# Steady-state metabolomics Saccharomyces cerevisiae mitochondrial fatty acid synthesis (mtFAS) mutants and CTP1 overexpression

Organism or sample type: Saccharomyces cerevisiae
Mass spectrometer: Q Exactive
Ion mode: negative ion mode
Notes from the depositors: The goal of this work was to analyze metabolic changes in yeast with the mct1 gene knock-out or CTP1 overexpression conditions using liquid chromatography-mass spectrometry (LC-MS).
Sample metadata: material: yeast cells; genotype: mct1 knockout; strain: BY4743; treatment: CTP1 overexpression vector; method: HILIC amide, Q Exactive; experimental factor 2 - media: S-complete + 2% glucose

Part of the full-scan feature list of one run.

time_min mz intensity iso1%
7.99 362.146 3.2e6 -
7.99 417.060 3.2e6 -
7.99 217.991 7.4e6 -
8.00 428.131 2.8e6 -
8.00 249.981 9.1e6 -
8.00 278.103 3.3e6 -
8.00 208.062 3.3e6 -
8.01 119.050 6.9e6 -
8.01 93.035 5.2e6 10
8.01 116.075 4.1e6 -
8.02 287.052 1.4e7 12
8.02 113.036 3.4e6 -
8.07 116.929 8.0e6 -
8.07 180.072 7.6e6 -
8.07 267.146 9.3e6 -
8.08 187.072 5.4e6 13
8.09 495.196 2.7e6 25
8.09 134.895 5.2e6 -
8.12 355.136 4.9e6 19
8.13 117.075 1.8e7 -
8.13 312.054 1.5e7 -
8.13 305.045 3.8e6 -
8.13 144.067 3.0e6 -
8.14 175.061 1.3e7 9
8.14 392.065 1.2e7 -
8.14 408.097 7.2e6 18
8.16 393.067 2.9e6 -
8.16 138.056 2.9e6 -
8.17 190.054 1.3e7 -
8.17 154.062 3.2e6 -
8.17 607.271 2.7e6 31
8.17 130.082 3.4e6 -
8.18 135.030 1.1e7 -
8.18 339.069 7.5e6 -
8.18 278.981 7.1e6 15
8.18 305.081 4.6e6 12
8.18 173.057 4.6e6 8
8.18 282.065 1.5e7 10
8.18 233.078 8.4e6 11
8.18 130.082 4.6e6 -
8.18 155.046 3.4e6 -
8.18 429.199 2.8e6 -
8.19 116.074 6.2e6 -
8.19 248.077 4.7e6 -
8.19 244.130 2.8e6 -
8.19 186.077 2.8e6 -
8.19 131.095 4.2e6 -
8.19 638.199 4.7e6 -
8.20 642.206 3.8e6 -
8.20 480.189 5.9e6 -
8.20 245.093 2.9e6 19
8.21 237.088 4.2e6 -
8.21 110.098 3.3e6 -
8.22 274.129 1.5e7 -
8.22 226.109 1.6e7 13
8.22 365.135 8.4e6 -
8.22 117.929 5.5e6 -
8.22 284.161 4.4e6 13
8.22 435.198 3.9e6 -
8.22 256.119 3.7e6 -
8.22 131.085 3.7e6 -
8.24 115.077 3.7e6 -
8.24 189.088 3.3e6 -
8.25 128.036 1.7e7 -
8.25 131.095 5.4e6 -
8.25 132.092 4.2e6 -
8.25 230.115 4.9e6 -
8.25 269.114 4.7e6 -
8.26 343.123 2.8e6 25
8.26 234.135 4.9e6 -
8.26 83.014 3.6e6 -
8.26 179.063 3.5e6 -
8.26 152.108 3.2e6 -
8.26 96.082 3.2e6 -
8.26 222.077 1.1e7 -
8.26 130.083 7.8e6 -
8.26 274.104 7.2e6 -
8.26 298.129 7.1e6 -
8.26 235.072 5.5e6 -
8.26 131.085 4.2e6 -
8.27 113.036 4.4e6 -
8.29 244.065 7.1e6 -
8.29 114.028 5.6e6 -
8.29 144.030 5.2e6 -
8.29 179.062 3.9e6 -
8.29 232.065 1.1e7 12
8.29 250.075 8.6e6 -
8.29 129.050 5.4e6 -
8.29 353.102 4.2e6 20
8.30 147.045 3.4e6 -
8.30 87.009 1.8e7 -
8.30 222.061 6.4e6 -
8.30 260.077 5.3e6 -
8.30 196.062 4.3e6 -
8.30 127.052 3.2e6 -
8.31 262.039 1.3e7 -
8.31 150.040 8.1e6 -
8.31 130.083 6.0e6 -
8.31 292.086 5.9e6 -
8.31 264.055 3.0e6 -
8.31 83.014 5.6e6 -
8.32 393.188 6.9e6 -
8.32 143.046 5.5e6 -
8.32 335.146 3.1e6 -
8.32 129.104 2.9e6 -
8.33 283.105 1.0e7 14
8.33 381.130 8.0e6 22
8.33 89.028 1.3e7 4
8.33 83.014 6.5e6 -
8.34 216.036 4.7e6 -
8.34 254.134 3.1e6 -
8.35 236.093 1.1e7 -
8.35 211.001 7.8e6 10
8.35 158.082 5.5e6 -
8.36 275.104 3.8e6 -
8.36 278.103 3.6e6 -
8.36 265.094 2.9e6 -
8.36 131.095 3.2e6 -
8.36 165.075 5.1e6 -
8.37 163.099 3.5e6 -
8.38 335.092 1.4e7 -
8.38 232.083 5.2e6 -
8.38 333.130 1.2e7 -
8.38 207.089 5.2e6 -
8.39 95.014 1.8e7 -
8.39 179.035 9.6e6 13
8.39 322.114 5.2e6 -
8.39 83.014 7.5e6 -
8.39 415.183 3.2e6 -
8.40 203.083 1.2e7 -
8.40 113.036 3.8e6 -
8.40 157.062 5.2e6 -
8.40 131.046 1.0e7 -
8.41 95.014 1.8e7 -
8.41 175.073 1.5e7 7
8.41 135.045 3.3e6 -
8.41 179.063 5.7e6 -
8.41 119.039 3.0e6 -
8.42 324.076 4.1e6 -
8.43 260.088 4.6e6 -
8.43 384.052 4.6e6 18
8.44 125.025 1.1e7 -
8.44 120.039 3.6e6 -
8.44 178.051 2.8e6 -
8.45 83.014 6.9e6 -
8.46 163.040 5.3e6 -
8.46 324.109 3.7e6 -
8.46 115.040 3.5e6 -
8.46 192.070 8.3e6 -
8.46 115.060 5.9e6 9
8.47 294.098 1.3e7 20
8.47 180.073 8.1e6 -
8.47 179.063 5.5e6 -
8.47 366.109 1.9e7 -
8.47 277.112 3.0e6 -
8.48 149.046 1.6e7 7
8.48 83.014 8.4e6 -
8.48 230.051 5.9e6 -
8.48 162.049 5.1e6 -
8.48 264.088 4.5e6 -
8.48 111.009 3.4e6 -
8.48 282.098 5.7e6 -
8.48 95.017 2.9e6 -
8.49 180.060 1.3e7 -
8.50 90.028 7.4e6 -
8.50 83.014 8.3e6 8
8.51 72.017 5.3e6 -
8.51 276.109 1.9e7 -
8.51 379.172 7.1e6 20
8.51 111.009 4.2e6 11
8.51 199.038 4.2e6 -
8.51 424.031 3.7e6 37
8.52 145.062 3.3e6 -
8.52 95.017 2.7e6 -
8.55 245.043 6.5e6 -
8.55 111.009 5.2e6 -
8.57 114.028 1.0e7 -
8.57 368.108 1.0e7 -
8.57 83.014 8.8e6 -
8.57 111.009 5.1e6 10
8.58 202.083 4.7e6 -
8.59 128.036 1.8e7 -
8.59 179.062 5.2e6 -
8.60 129.020 7.9e6 -
8.61 303.120 8.1e6 -
8.61 401.076 8.0e6 -
8.61 83.014 7.6e6 -
8.61 119.039 3.2e6 -
8.61 227.104 3.7e6 14
8.62 161.057 6.8e6 7
8.62 141.020 3.0e6 -
8.63 72.993 7.1e6 -
8.63 89.028 1.6e7 -
8.63 83.014 9.4e6 -
8.64 97.030 5.5e6 9
8.64 269.088 4.3e6 -
8.64 159.030 2.7e6 -
8.65 83.014 7.8e6 -
8.65 273.109 3.0e6 -
8.65 96.960 7.0e6 -
